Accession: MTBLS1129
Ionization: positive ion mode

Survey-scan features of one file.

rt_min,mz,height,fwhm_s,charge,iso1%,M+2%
6.31,762.981,1.3e6,3,2,85,-
6.31,496.854,9.8e5,4,-,-,-
6.31,478.330,7.8e5,3,1,18,-
6.31,497.860,5.2e5,4,-,-,-
6.31,497.749,4.6e5,3,-,-,-
6.31,497.959,4.2e5,3,-,-,-
6.31,507.326,2.9e5,4,2,54,-
6.31,991.989,2.7e5,3,1,30,17
6.31,459.249,1.6e5,5,1,18,-
6.31,498.114,1.4e5,3,-,-,-
6.31,496.973,1.4e5,4,-,-,-
6.31,754.990,1.3e5,3,2,96,-
6.31,499.211,1.1e5,3,-,-,-
6.31,515.545,1.1e5,4,-,-,-
6.31,992.118,1.1e5,2,-,-,-
6.31,992.241,1.0e5,2,1,7,3
6.31,524.300,8.0e4,3,2,38,-
6.31,992.395,7.7e4,2,1,19,-
6.31,599.690,7.5e4,3,1,4,-
6.31,500.676,7.5e4,3,-,-,-
6.31,763.258,6.2e4,3,2,88,-
6.31,500.853,5.7e4,4,-,-,-
6.31,502.104,5.7e4,4,-,-,-
6.32,518.555,1.3e5,6,-,-,-
6.32,625.393,5.2e4,4,1,29,6
6.32,499.580,4.3e4,3,-,-,-
6.33,534.296,1.8e5,6,-,-,-
6.33,620.436,1.4e5,7,1,26,-
6.33,184.073,9.8e4,5,-,-,-
6.33,280.174,5.9e4,5,-,-,-
6.34,775.989,8.5e4,3,2,80,-
6.34,520.330,7.3e4,6,1,16,-
6.34,581.365,6.0e4,3,1,29,5
6.35,496.347,9.2e6,3,-,-,-
6.35,522.355,2.1e6,3,1,19,-
6.35,576.409,2.3e5,5,1,25,4
6.35,528.325,1.4e5,3,2,47,-
6.35,400.342,1.5e5,3,1,21,-
6.35,522.589,7.9e4,3,-,-,-
6.36,532.385,2.7e5,4,1,22,-
6.36,537.337,7.8e4,4,1,22,-
6.36,309.623,4.6e4,4,1,10,6
6.37,488.357,2.3e5,3,1,21,3
6.37,555.291,4.8e4,5,1,21,-
6.37,493.314,1.4e5,4,-,-,-
6.37,555.295,4.6e4,3,1,22,-
6.38,449.286,1.4e5,4,1,26,4
6.38,444.332,1.1e5,4,1,22,3
6.38,405.261,1.3e5,3,1,19,3
6.39,361.235,7.1e4,3,1,24,-
6.40,125.985,8.4e4,4,1,3,-
6.44,339.288,1.3e5,5,1,18,-
6.44,259.631,1.1e5,3,2,23,-
6.44,475.215,9.3e4,3,-,-,-
6.44,480.532,9.2e4,3,1,11,-
6.44,480.311,2.4e6,3,1,16,-
6.44,502.292,1.6e5,3,1,19,-
6.44,462.298,1.3e5,3,1,19,3
6.44,426.359,1.1e5,3,1,23,-
6.44,544.576,8.4e4,11,1,5,-
6.45,520.312,1.7e5,6,2,49,-
6.45,560.312,1.3e5,10,1,21,7
6.45,606.307,1.4e5,10,1,23,4
6.46,544.337,2.6e6,11,1,19,-
6.46,485.263,8.3e4,11,1,23,-
6.46,541.331,7.2e5,3,2,53,-
6.46,440.309,1.9e5,4,1,15,2
6.46,272.669,1.2e5,5,2,39,-
6.47,523.361,5.4e6,5,1,21,3
6.47,522.589,1.5e6,4,1,19,-
6.47,280.657,1.5e6,5,2,22,-
6.47,522.883,4.6e5,4,-,-,-
6.47,523.885,3.1e5,3,-,-,-
6.47,523.777,2.4e5,4,-,-,-
6.47,802.001,1.1e5,3,2,90,-
6.47,524.162,1.0e5,3,-,-,-
6.47,533.842,5.2e4,3,1,15,-
6.47,625.456,4.1e5,3,1,24,3
6.47,504.344,3.5e5,4,1,19,3
6.47,524.026,1.9e5,3,-,-,-
6.47,997.590,1.1e5,3,1,48,15
6.47,523.005,6.8e4,3,-,-,-
6.47,533.342,4.6e4,4,1,35,-
6.47,491.311,4.3e4,4,2,68,-
6.48,438.301,4.8e6,4,1,21,-
6.48,499.302,4.1e5,3,2,44,-
6.48,438.511,2.8e5,4,1,19,-
6.48,438.678,1.0e5,4,1,35,-
6.48,266.284,6.7e4,3,1,20,-
6.48,438.786,6.5e4,4,-,-,-
6.48,482.362,2.2e6,4,1,20,2
6.48,460.281,2.7e5,4,1,16,-
6.48,482.582,8.5e4,4,1,13,-
6.48,521.331,7.4e4,3,2,44,-
6.48,457.273,4.4e4,4,2,49,-
6.49,522.362,8.3e6,10,-,-,-
6.49,433.201,9.8e4,4,1,18,-
6.49,476.245,6.2e4,5,1,19,-
6.49,238.627,1.5e5,5,2,20,-
6.49,260.658,9.6e4,4,2,26,-
